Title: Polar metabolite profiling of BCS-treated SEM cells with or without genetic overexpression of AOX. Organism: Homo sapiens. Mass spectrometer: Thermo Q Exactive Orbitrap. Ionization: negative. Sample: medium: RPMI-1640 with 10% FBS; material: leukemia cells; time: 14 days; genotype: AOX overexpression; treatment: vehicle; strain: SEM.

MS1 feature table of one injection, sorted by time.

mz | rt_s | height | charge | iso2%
209.155 | 121 | 1.9e5 | - | -
241.144 | 121 | 1.7e5 | - | -
163.113 | 121 | 1.1e5 | - | -
96.970 | 121 | 1.1e5 | - | -
500.278 | 121 | 8.4e4 | - | -
307.213 | 121 | 8.4e4 | - | -
478.294 | 121 | 6.6e4 | - | -
302.061 | 122 | 1.4e6 | 1 | -
480.309 | 122 | 1.5e5 | - | -
227.038 | 122 | 1.1e5 | - | -
354.962 | 123 | 6.3e5 | 1 | 44
138.002 | 123 | 4.7e5 | - | -
262.064 | 123 | 3.0e5 | 1 | 36
123.015 | 123 | 1.7e5 | - | -
485.084 | 123 | 1.2e5 | 1 | -
124.022 | 123 | 1.1e5 | - | -
437.267 | 123 | 8.2e4 | - | -
287.223 | 123 | 8.0e4 | - | -
351.989 | 123 | 7.3e4 | - | -
227.092 | 123 | 6.7e4 | - | -
270.207 | 124 | 7.5e5 | 1 | -
584.358 | 124 | 3.4e5 | 1 | -
212.012 | 124 | 1.1e6 | 1 | 36
498.289 | 124 | 8.4e5 | 1 | -
149.010 | 124 | 4.0e5 | - | -
199.134 | 124 | 2.1e5 | - | -
303.948 | 124 | 1.3e5 | - | -
153.092 | 124 | 1.3e5 | - | -
301.011 | 124 | 1.1e5 | - | -
240.160 | 124 | 9.6e4 | - | -
249.170 | 124 | 9.4e4 | - | -
140.018 | 124 | 8.9e4 | - | -
255.114 | 124 | 6.8e4 | - | -
482.254 | 125 | 2.1e5 | - | -
242.052 | 125 | 1.1e5 | - | -
591.944 | 125 | 9.6e4 | 1 | -
446.898 | 125 | 6.4e4 | - | -
298.075 | 125 | 6.2e4 | - | -
166.040 | 126 | 4.7e5 | - | -
201.113 | 126 | 4.3e5 | - | -
279.044 | 126 | 3.1e5 | 1 | -
221.082 | 126 | 3.1e5 | - | -
177.092 | 126 | 2.2e5 | - | -
471.069 | 126 | 1.8e5 | 1 | -
215.165 | 126 | 1.5e5 | - | -
362.958 | 126 | 1.3e5 | 1 | 12
582.342 | 126 | 1.2e5 | 1 | -
316.040 | 126 | 1.2e5 | 1 | -
149.097 | 126 | 1.1e5 | - | -
125.097 | 126 | 9.4e4 | - | -
323.035 | 126 | 7.9e4 | - | -
279.000 | 126 | 7.6e4 | - | -
348.996 | 126 | 6.2e4 | - | -
256.155 | 126 | 6.1e4 | - | -
318.968 | 127 | 2.0e5 | - | -
229.959 | 127 | 1.4e5 | - | -
282.021 | 127 | 1.1e5 | - | -
272.187 | 127 | 6.2e4 | - | -
556.327 | 127 | 2.0e5 | 1 | 8
482.756 | 127 | 1.2e5 | 2 | -
211.098 | 127 | 1.0e5 | - | -
99.045 | 127 | 6.8e4 | - | -
113.061 | 127 | 6.5e4 | - | -
225.113 | 127 | 6.5e4 | - | -
344.027 | 128 | 4.6e5 | 1 | -
263.023 | 128 | 8.1e4 | - | -
389.126 | 128 | 6.8e4 | - | -
241.108 | 128 | 6.6e4 | - | -
378.023 | 129 | 4.8e5 | 1 | -
256.192 | 129 | 2.7e5 | 1 | -
214.018 | 129 | 2.1e5 | - | -
214.181 | 129 | 1.7e5 | - | -
170.985 | 129 | 1.3e5 | - | -
254.052 | 129 | 1.3e5 | - | -
169.123 | 129 | 8.7e4 | - | -
728.563 | 129 | 8.2e4 | - | -
329.234 | 129 | 6.2e4 | - | -
272.050 | 130 | 1.4e5 | - | -
254.022 | 130 | 9.2e4 | - | -
463.064 | 130 | 8.3e4 | - | -
197.996 | 130 | 7.2e5 | - | -
272.062 | 130 | 4.7e5 | 1 | 14
224.039 | 130 | 2.8e5 | - | -
185.118 | 130 | 2.4e5 | - | -
199.993 | 130 | 2.4e5 | - | -
151.010 | 130 | 1.6e5 | - | -
141.092 | 130 | 1.6e5 | - | -
307.112 | 130 | 1.3e5 | 1 | -
465.018 | 130 | 1.1e5 | 1 | -
284.049 | 130 | 1.1e5 | - | -
349.992 | 130 | 1.1e5 | - | -
149.036 | 130 | 1.1e5 | - | -
334.033 | 130 | 1.0e5 | - | -
318.056 | 130 | 9.5e4 | - | -
151.051 | 130 | 7.6e4 | - | -
873.676 | 130 | 7.4e4 | - | -
255.984 | 130 | 6.3e4 | - | -
256.029 | 130 | 6.1e4 | - | -
289.932 | 131 | 9.2e4 | - | -
465.145 | 131 | 6.2e4 | - | -
393.981 | 132 | 9.3e5 | 1 | 6
182.038 | 132 | 6.0e5 | - | -
285.218 | 132 | 2.1e5 | - | -
438.991 | 132 | 1.9e5 | 1 | 8
136.040 | 132 | 1.8e5 | - | -
268.028 | 132 | 1.4e5 | - | -
154.006 | 132 | 1.4e5 | - | -
321.001 | 132 | 1.4e5 | 1 | -
182.009 | 132 | 1.3e5 | - | -
213.023 | 132 | 1.2e5 | - | -
213.077 | 132 | 8.4e4 | - | -
241.192 | 132 | 8.1e4 | - | -
186.014 | 132 | 7.8e4 | - | -
199.116 | 132 | 6.7e4 | - | -
199.983 | 132 | 6.3e4 | - | -
258.921 | 132 | 6.1e4 | - | -
264.160 | 133 | 1.8e5 | 1 | -
225.150 | 133 | 1.6e5 | - | -
517.988 | 133 | 1.1e5 | 1 | 38
233.039 | 133 | 7.7e4 | - | -
448.307 | 133 | 7.1e5 | 1 | 8
184.017 | 133 | 2.2e5 | - | -
268.073 | 133 | 1.9e5 | - | -
184.035 | 133 | 1.8e5 | - | -
155.108 | 133 | 1.2e5 | - | -
103.040 | 133 | 9.5e4 | - | -
201.150 | 133 | 7.3e4 | - | -
261.492 | 133 | 6.4e4 | - | -
126.905 | 133 | 6.3e4 | - | -
260.493 | 133 | 6.0e4 | - | -
394.965 | 134 | 4.7e5 | - | -
413.064 | 134 | 4.5e5 | 1 | 6
366.063 | 134 | 3.3e5 | 1 | 10
257.981 | 134 | 1.4e5 | - | -
312.055 | 134 | 5.6e5 | 1 | -
295.898 | 134 | 5.3e5 | 1 | 35
322.073 | 134 | 2.8e5 | 1 | -
159.103 | 134 | 1.5e5 | - | -
170.028 | 134 | 1.2e5 | - | -
169.098 | 134 | 8.3e4 | - | -
213.113 | 134 | 8.1e4 | - | -
187.061 | 134 | 7.5e4 | - | -
137.941 | 134 | 7.5e4 | - | -
570.041 | 134 | 7.2e4 | - | -
551.940 | 134 | 7.0e4 | - | -
167.108 | 134 | 6.9e4 | - | -
145.123 | 134 | 6.8e4 | - | -
681.047 | 136 | 1.6e5 | 1 | 17
561.970 | 136 | 3.1e5 | - | -
268.064 | 136 | 2.1e5 | - | -
145.087 | 136 | 1.9e5 | - | -
536.044 | 136 | 1.3e5 | 1 | -
96.977 | 136 | 8.7e4 | - | -
535.023 | 136 | 6.7e4 | - | -
412.973 | 137 | 6.3e4 | - | -
171.103 | 137 | 8.3e5 | - | -
547.953 | 137 | 3.3e5 | 1 | -
318.985 | 137 | 2.6e5 | 1 | -
178.983 | 137 | 2.6e5 | - | -
468.953 | 137 | 2.5e5 | 1 | -
449.048 | 137 | 2.4e5 | 1 | -
150.020 | 137 | 2.1e5 | - | -
185.028 | 137 | 1.8e5 | - | -
514.284 | 137 | 1.7e5 | 1 | -
178.981 | 137 | 1.6e5 | - | -
179.055 | 137 | 1.6e5 | - | -
285.995 | 137 | 1.5e5 | - | -
185.987 | 137 | 1.0e5 | - | -
149.042 | 137 | 9.7e4 | - | -
232.044 | 137 | 6.3e4 | - | -
413.953 | 137 | 6.2e4 | - | -
114.020 | 137 | 6.1e4 | - | -
381.092 | 139 | 9.2e4 | - | -
250.054 | 139 | 8.2e4 | - | -
305.977 | 139 | 5.9e4 | - | -
163.076 | 139 | 2.8e5 | - | -
207.012 | 139 | 2.6e5 | - | -
178.009 | 139 | 2.2e5 | - | -
221.999 | 139 | 1.9e5 | - | -
241.084 | 139 | 1.8e5 | - | -
180.996 | 139 | 1.7e5 | - | -
133.012 | 139 | 1.7e5 | - | -
127.076 | 139 | 1.5e5 | - | -
254.013 | 139 | 1.3e5 | - | -
285.126 | 139 | 1.2e5 | - | -
123.009 | 139 | 1.2e5 | - | -
547.077 | 139 | 9.9e4 | 1 | -
111.045 | 139 | 9.6e4 | - | -
334.091 | 139 | 9.6e4 | - | -
154.087 | 139 | 9.4e4 | - | -
147.056 | 139 | 9.2e4 | - | -
355.224 | 139 | 8.7e4 | - | -
274.000 | 139 | 8.5e4 | - | -
525.963 | 139 | 8.4e4 | - | -
245.039 | 139 | 8.0e4 | - | -
425.081 | 139 | 7.8e4 | - | -
220.025 | 139 | 7.3e4 | - | -
266.103 | 139 | 6.9e4 | - | -
308.235 | 139 | 6.4e4 | - | -
480.975 | 140 | 3.7e5 | 1 | 46
